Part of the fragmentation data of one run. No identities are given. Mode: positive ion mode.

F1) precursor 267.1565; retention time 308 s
                m/z  Relative intensity
---------------------------------------
           105.0690                   8
           151.0214                  10
           183.0914                   8
           209.1458                   7
           251.0886                   5
           251.1948                  19
           260.1229                   9
           267.1558                 100

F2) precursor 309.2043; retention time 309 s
                m/z  Relative intensity
---------------------------------------
            95.0521                  61
           123.0377                  62
           137.0918                  56
           175.1115                  53
           195.1360                  46
           221.1122                  51
           227.2017                  58
           263.1868                 100
           275.1801                  50
           275.2026                  45
           291.1890                  98
           292.2001                  77
           307.1646                  90
           307.1931                  82

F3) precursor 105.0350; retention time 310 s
                m/z  Relative intensity
---------------------------------------
           105.0367                 100
           105.4354                  12

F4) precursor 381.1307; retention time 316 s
                m/z  Relative intensity
---------------------------------------
            81.0645                  50
            95.0563                  77
           211.0996                  56
           219.1378                  57
           292.2396                  46
           314.1786                  49
           333.2108                  46
           345.2051                  92
           361.2039                  63
           362.2714                  68
           379.1297                  54
           379.1974                 100
           379.2659                 100
           379.3181                  51

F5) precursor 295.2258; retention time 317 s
                m/z  Relative intensity
---------------------------------------
           121.1009                   9
           135.1166                   9
           145.0944                  11
           149.1320                  10
           161.1259                   9
           165.1302                  10
           189.1151                  18
           211.1167                   8
           232.2220                   9
           277.1335                   9
           277.1620                  10
           277.2131                 100
           278.2175                  27
           279.2356                  39

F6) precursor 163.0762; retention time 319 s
                m/z  Relative intensity
---------------------------------------
           105.0309                  26
           163.0752                 100

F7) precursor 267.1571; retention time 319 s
                m/z  Relative intensity
---------------------------------------
           139.0771                  25
           151.1061                  24
           154.1294                  16
           165.1313                  21
           221.1133                  19
           229.0737                  13
           231.2144                  20
           249.1775                  28
           250.1143                  17
           267.1581                 100

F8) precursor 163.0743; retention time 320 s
                m/z  Relative intensity
---------------------------------------
           105.0354                  46
           163.0771                 100

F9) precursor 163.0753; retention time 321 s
                m/z  Relative intensity
---------------------------------------
            75.4150                   4
           163.0755                 100

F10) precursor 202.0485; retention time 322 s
                m/z  Relative intensity
---------------------------------------
           185.1118                 100

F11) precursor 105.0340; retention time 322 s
                m/z  Relative intensity
---------------------------------------
           105.0340                 100
           105.0760                  15

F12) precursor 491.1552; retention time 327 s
                m/z  Relative intensity
---------------------------------------
           105.0335                  42
           149.0295                   7
           149.0590                  59
           160.9908                  14
           184.0710                   8
           197.0111                   9
           215.0277                   9
           285.0640                  11
           334.0962                 100
           335.0975                   8
           371.0808                  21
           389.0996                  10
           475.1069                  42
           476.1119                   8

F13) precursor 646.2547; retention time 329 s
                m/z  Relative intensity
---------------------------------------
           149.0266                   4
           149.0595                  32
           315.1260                  20
           316.1272                   7
           331.1407                   4
           332.1554                   4
           332.1858                   4
           333.1575                   4
           333.2080                  12
           335.2180                  10
           337.0037                   4
           337.0414                   8
           337.1015                 100
           338.0966                   8

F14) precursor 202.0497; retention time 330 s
                m/z  Relative intensity
---------------------------------------
            96.9642                  78
           143.1001                  70
           173.1184                  78
           178.1079                 100
           178.9887                  73
           182.0386                  36

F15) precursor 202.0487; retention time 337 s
                m/z  Relative intensity
---------------------------------------
            85.1023                  10
            86.0751                  13
           115.0826                   7
           184.0932                  10
           186.0611                  10
           202.0483                 100

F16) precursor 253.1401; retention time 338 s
                m/z  Relative intensity
---------------------------------------
            95.0822                   4
            97.1043                   7
           111.1168                   4
           125.0932                   4
           140.1493                   4
           151.1160                   4
           161.1331                   4
           183.1434                   6
           185.1092                   5
           217.1879                   8
           219.2074                   6
           235.1937                  10
           236.2113                   7
           253.1396                 100

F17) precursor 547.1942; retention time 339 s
                m/z  Relative intensity
---------------------------------------
           142.1368                   4
           149.0367                   4
           179.1380                   4
           233.0797                  23
           234.0749                   5
           291.1537                   4
           307.2233                   4
           337.0086                   7
           337.1033                 100
           338.0102                   4
           338.1078                  19
           545.1758                   6
           545.3294                   9
           545.3846                   8

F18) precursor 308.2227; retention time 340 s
                m/z  Relative intensity
---------------------------------------
            93.0689                  24
           119.0730                  19
           149.0909                  33
           152.8924                  24
           164.1037                  20
           183.1000                  28
           189.0947                  20
           192.1139                  21
           192.1376                 100
           215.1323                  25
           290.2112                  79
           291.2528                  27
           293.2046                  84
           306.2133                  27

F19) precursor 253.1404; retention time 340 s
                m/z  Relative intensity
---------------------------------------
            91.0603                   8
            95.0906                   7
            97.0685                   9
           109.0863                   9
           109.1010                   8
           121.0984                   9
           189.1588                   9
           193.1972                   8
           217.1958                  10
           219.2063                   9
           235.1654                  11
           235.2002                  13
           235.2137                  15
           253.1388                 100

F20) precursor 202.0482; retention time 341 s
                m/z  Relative intensity
---------------------------------------
            97.1007                  65
           113.0909                  75
           123.0784                 100
           174.0577                  36
           178.9892                  73
           196.0337                  73

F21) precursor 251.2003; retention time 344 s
                m/z  Relative intensity
---------------------------------------
            87.0749                  15
            97.1018                  15
           109.1046                  15
           111.1140                  19
           121.0981                  20
           135.1223                  17
           171.0982                  13
           179.1446                  19
           195.1287                  17
           205.2165                  20
           215.1822                  14
           235.2105                  19
           245.1086                  16
           251.1963                 100

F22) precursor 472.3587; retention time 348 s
                m/z  Relative intensity
---------------------------------------
           167.1009                   6
           197.1305                   6
           208.1163                   6
           233.0782                   5
           236.1472                  94
           237.1509                  13
           255.0222                   5
           261.1051                  15
           263.1129                   5
           287.1294                   6
           437.3186                   5
           453.2957                   7
           454.3670                  11
           472.3578                 100

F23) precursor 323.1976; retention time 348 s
                m/z  Relative intensity
---------------------------------------
           136.9805                  23
           136.9988                  88
           155.0037                  20
           167.1037                  15
           193.0591                  31
           211.0575                  51
           249.1249                  22
           267.1398                 100
           268.1313                  13
           281.1816                  14
           305.2509                  23
           321.1421                  14
           321.1769                  18
           321.2095                  16

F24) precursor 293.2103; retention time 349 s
                m/z  Relative intensity
---------------------------------------
            95.0524                   7
            97.0678                   6
           135.0832                  11
           165.1286                   6
           171.0546                   6
           179.1388                  13
           205.1158                   6
           247.2053                  23
           248.1967                   6
           275.1060                   6
           276.2069                   9
           277.2201                  13
           291.1907                  24
           293.2072                 100

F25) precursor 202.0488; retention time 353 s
                m/z  Relative intensity
---------------------------------------
           106.0469                  12
           202.0462                 100

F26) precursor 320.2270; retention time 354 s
                m/z  Relative intensity
---------------------------------------
           101.0599                  18
           155.1020                  12
           216.0298                  13
           235.1706                  14
           255.2244                  10
           259.1152                  13
           274.7060                  16
           275.1983                  11
           295.1877                  10
           301.2023                  44
           302.1814                  11
           317.8383                  10
           318.2437                  21
           320.2268                 100

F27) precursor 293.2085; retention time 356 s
                m/z  Relative intensity
---------------------------------------
            91.0470                  18
           119.0841                  14
           125.0894                  14
           131.0836                  15
           137.1346                  20
           163.1125                  23
           173.1320                  17
           175.1182                  16
           229.2009                  14
           253.0170                  19
           275.1993                  25
           277.2096                  28
           291.1933                  48
           293.2043                 100

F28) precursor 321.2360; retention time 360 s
                m/z  Relative intensity
---------------------------------------
           113.0883                   6
           157.1069                   4
           249.1270                   3
           263.2204                   4
           267.2292                   4
           301.2002                   4
           302.1725                   4
           302.2115                   4
           319.0948                   5
           319.1560                   5
           319.1909                   9
           319.2236                  20
           319.2654                   6
           321.2388                 100

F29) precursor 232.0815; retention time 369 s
                m/z  Relative intensity
---------------------------------------
           105.0082                  15
           105.0357                 100
           160.9799                  20
           163.0566                  24
           165.9968                  19
           182.9943                  25
           197.0115                  67
           215.0244                  47
           215.1472                  21
           220.0190                  20
           229.8005                  12

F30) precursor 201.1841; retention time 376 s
                m/z  Relative intensity
---------------------------------------
            95.0841                   7
            97.0128                  11
           101.0577                   8
           103.0748                  24
           107.0589                  12
           117.0805                   7
           158.1877                   9
           163.1459                  12
           199.1633                   6
           201.1816                 100

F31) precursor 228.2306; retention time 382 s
                m/z  Relative intensity
---------------------------------------
           148.0936                   6
           167.1836                   7
           191.1488                  10
           204.9655                   4
           209.1538                  12
           210.1487                   9
           228.2280                 100

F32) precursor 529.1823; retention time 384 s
                m/z  Relative intensity
---------------------------------------
           114.0392                   3
           133.0669                   4
           183.0991                   4
           191.1023                   4
           217.1131                   3
           233.0769                  48
           234.0816                  16
           235.0867                   3
           319.2190                  10
           320.2119                   4
           320.2330                   4
           403.2278                   3
           527.3296                   3
           529.1797                 100

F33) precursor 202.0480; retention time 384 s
                m/z  Relative intensity
---------------------------------------
           123.0775                  17
           144.9731                  16
           177.9720                  11
           202.0452                 100

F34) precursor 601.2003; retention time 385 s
                m/z  Relative intensity
---------------------------------------
           133.0525                   3
           177.1131                   5
           233.0770                  10
           261.1101                   9
           307.1595                   4
           319.2221                   5
           320.2145                   4
           365.1379                  24
           381.0907                   7
           383.0914                   3
           387.2178                   3
           479.1978                   3
           599.3504                   3
           601.2020                 100

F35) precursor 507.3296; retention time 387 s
                m/z  Relative intensity
---------------------------------------
            89.0573                   8
           133.0873                   9
           177.1097                   9
           194.1253                   5
           207.1333                   5
           209.1169                   5
           239.1124                   7
           319.2252                   5
           337.2270                   5
           406.2430                   5
           448.3897                   4
           505.2599                   5
           505.3280                  13
           507.3276                 100

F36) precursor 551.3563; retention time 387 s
                m/z  Relative intensity
---------------------------------------
            98.9738                  11
           133.0813                  21
           177.1105                  22
           189.1097                  13
           200.1129                  11
           337.0979                  16
           345.2073                  11
           357.1958                  11
           371.2130                  21
           419.2207                  11
           548.2795                  11
           548.3159                  18
           549.3166                  20
           551.3531                 100

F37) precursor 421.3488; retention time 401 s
                m/z  Relative intensity
---------------------------------------
            99.1180                  13
           103.0225                  11
           133.0841                  46
           168.0663                   9
           177.1077                  10
           199.1553                   8
           239.1460                  91
           273.2208                   9
           274.1708                  12
           289.1735                  10
           311.2868                   9
           419.2240                   9
           419.2848                  16
           421.3452                 100

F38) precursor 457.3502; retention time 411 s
                m/z  Relative intensity
---------------------------------------
            94.0700                   3
           113.0784                   3
           163.0610                   3
           174.1145                   4
           177.1116                   4
           189.1582                   3
           197.1242                   3
           207.0717                   3
           207.1727                   4
           438.3561                  10
           439.3167                   6
           455.2571                   4
           455.3369                  10
           457.3510                 100

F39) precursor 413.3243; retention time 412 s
                m/z  Relative intensity
---------------------------------------
           133.0776                   5
           148.0608                   7
           159.1156                   8
           169.1218                   9
           175.0716                   5
           233.2472                   5
           260.0977                   6
           273.2591                   5
           353.3000                   5
           377.3014                   5
           379.3317                   5
           395.2600                   5
           397.3405                   8
           413.3212                 100

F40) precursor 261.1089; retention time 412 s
                m/z  Relative intensity
---------------------------------------
           233.2368                 100
           245.2348                  91

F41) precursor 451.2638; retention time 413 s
                m/z  Relative intensity
---------------------------------------
           103.0211                   4
           113.0544                   4
           147.1153                   6
           161.0853                   3
           195.1381                   3
           369.2489                   4
           415.2923                   3
           416.3102                   3
           431.3797                   4
           435.3313                   4
           435.3687                  12
           449.2539                   6
           449.3165                   5
           451.2608                 100

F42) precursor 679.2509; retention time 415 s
                m/z  Relative intensity
---------------------------------------
           195.1092                   3
           337.0385                   5
           337.1042                  51
           338.1017                   7
           339.1038                   2
           347.2542                   3
           355.2817                  12
           365.1341                 100
           366.1380                  23
           369.2369                   3
           676.4756                   3
           677.3616                   4
           677.4496                  19
           677.4859                  24

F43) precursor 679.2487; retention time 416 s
                m/z  Relative intensity
---------------------------------------
           249.1086                   2
           337.1042                  56
           338.1029                   8
           365.1357                 100
           366.1395                  22
           367.1433                   3
           677.4764                  17

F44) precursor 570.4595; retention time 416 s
                m/z  Relative intensity
---------------------------------------
           104.1063                  46
           133.0888                  94
           134.0770                  48
           183.2185                  49
           227.1639                 100
           253.1510                  55
           373.2500                  52
           553.3476                  51
           553.4110                  91
           567.3353                  54
           567.3751                  74
           568.2917                  49
           568.3311                  67
           568.3605                  62

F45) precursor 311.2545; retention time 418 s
                m/z  Relative intensity
---------------------------------------
           109.1018                   8
           129.0970                   9
           135.1145                  13
           178.1670                  11
           179.1467                  14
           180.1557                   8
           182.1658                  10
           222.1610                   8
           223.2145                   9
           227.1998                   8
           275.2619                  13
           279.2286                  13
           293.2803                  18
           311.2508                 100

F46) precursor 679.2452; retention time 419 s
                m/z  Relative intensity
---------------------------------------
           249.0984                   2
           337.1034                  53
           338.0479                   2
           338.1091                  13
           364.9844                   2
           365.0266                   3
           365.1349                 100
           366.1384                  20
           367.1411                   5
           677.4830                  44

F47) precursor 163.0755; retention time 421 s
                m/z  Relative intensity
---------------------------------------
           105.0284                  30
           106.0283                  10
           121.0545                  10
           163.0730                 100

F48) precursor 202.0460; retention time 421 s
                m/z  Relative intensity
---------------------------------------
           201.0421                   7
           201.1090                  10
           202.0092                   9
           202.0436                 100

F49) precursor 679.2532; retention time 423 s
                m/z  Relative intensity
---------------------------------------
           195.0953                   2
           337.0461                   6
           337.1040                  47
           338.0970                   9
           339.1171                   3
           361.2672                   2
           365.0314                   2
           365.0775                  11
           365.1323                 100
           366.1386                  27
           367.1466                   5
           677.3178                   2
           677.4510                   7
           677.5294                   2

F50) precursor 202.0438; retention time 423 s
                m/z  Relative intensity
---------------------------------------
            87.0232                  69
            89.0504                  59
           133.9733                  79
           174.0487                 100

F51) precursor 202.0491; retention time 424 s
                m/z  Relative intensity
---------------------------------------
            87.0353                  16
           123.1155                  13
           187.1304                  17
           202.0468                 100

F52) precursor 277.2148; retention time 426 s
                m/z  Relative intensity
---------------------------------------
           116.0620                 100
           189.1205                  62
           207.1409                  77
           236.0813                  63
           259.1517                  58

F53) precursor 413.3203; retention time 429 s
                m/z  Relative intensity
---------------------------------------
            99.0820                   4
           148.0552                   4
           172.1162                   4
           177.1319                   3
           183.1388                   5
           185.0735                   4
           197.1120                   4
           227.1581                   4
           285.2332                   4
           393.3470                   8
           394.3569                   5
           411.2113                   5
           411.3579                  18
           413.3225                 100

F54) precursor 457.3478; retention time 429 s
                m/z  Relative intensity
---------------------------------------
           163.0819                   6
           189.1180                   6
           205.1612                   7
           215.1752                   8
           221.1447                   6
           293.2122                   7
           327.1275                   9
           328.3060                   7
           411.3595                  13
           437.3465                  10
           439.3429                   8
           441.3632                   7
           455.3305                  10
           457.3485                 100

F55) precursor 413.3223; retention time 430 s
                m/z  Relative intensity
---------------------------------------
            83.0865                   7
           141.0477                   6
           149.1244                   7
           159.1217                   6
           240.2097                   6
           277.2180                  15
           295.2446                   6
           297.1808                   7
           313.2131                   6
           393.3465                   6
           411.2914                  14
           411.3387                  15
           411.3784                   9
           413.3261                 100

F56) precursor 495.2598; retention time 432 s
                m/z  Relative intensity
---------------------------------------
           111.1194                  10
           149.0581                  12
           163.1397                  10
           199.0520                  10
           211.0951                  10
           327.0701                  10
           333.1359                  11
           383.1435                  16
           439.1503                  11
           439.2007                  19
           463.2585                  10
           493.3014                  30
           493.3306                  47
           495.2526                 100

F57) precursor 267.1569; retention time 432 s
                m/z  Relative intensity
---------------------------------------
           109.0654                  27
           118.0762                  27
           157.0992                  23
           169.1145                  38
           224.9779                  34
           249.1420                 100
           263.0842                  38
           265.2560                  27

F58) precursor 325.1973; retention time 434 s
                m/z  Relative intensity
---------------------------------------
            97.0642                  11
            97.0865                  14
           111.1180                   9
           169.2026                  15
           191.1731                  10
           193.1010                  14
           193.2225                  11
           213.1846                  17
           221.2350                  17
           223.1320                  15
           265.2530                  19
           291.2028                  13
           307.2971                  12
           325.1971                 100

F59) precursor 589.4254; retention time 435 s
                m/z  Relative intensity
---------------------------------------
           121.0655                   3
           198.2342                   3
           215.1292                   3
           233.0765                   4
           265.2435                   3
           277.1536                   4
           293.2154                   3
           308.2881                   3
           315.1005                   4
           317.1562                   3
           411.3627                  19
           412.3608                   7
           494.0437                   3
           589.4261                 100

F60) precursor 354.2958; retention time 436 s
                m/z  Relative intensity
---------------------------------------
            95.0856                  15
           116.0665                  21
           123.1130                  12
           292.2240                  12
           308.2815                  12
           313.1106                  13
           314.2542                  13
           331.2892                  19
           332.3120                  13
           334.2731                  20
           339.2585                  17
           352.2122                  24
           352.3488                  12
           354.2951                 100

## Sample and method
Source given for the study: environmental samples
Instrument: maXis
Study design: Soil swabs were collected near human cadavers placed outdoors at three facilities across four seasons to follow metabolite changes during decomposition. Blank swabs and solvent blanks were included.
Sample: treatment: cadaver decomposition; material: soil swab near human cadaver; setting: temperate forest facility; method: reverse phase C18, positive ESI, maXis II
Project: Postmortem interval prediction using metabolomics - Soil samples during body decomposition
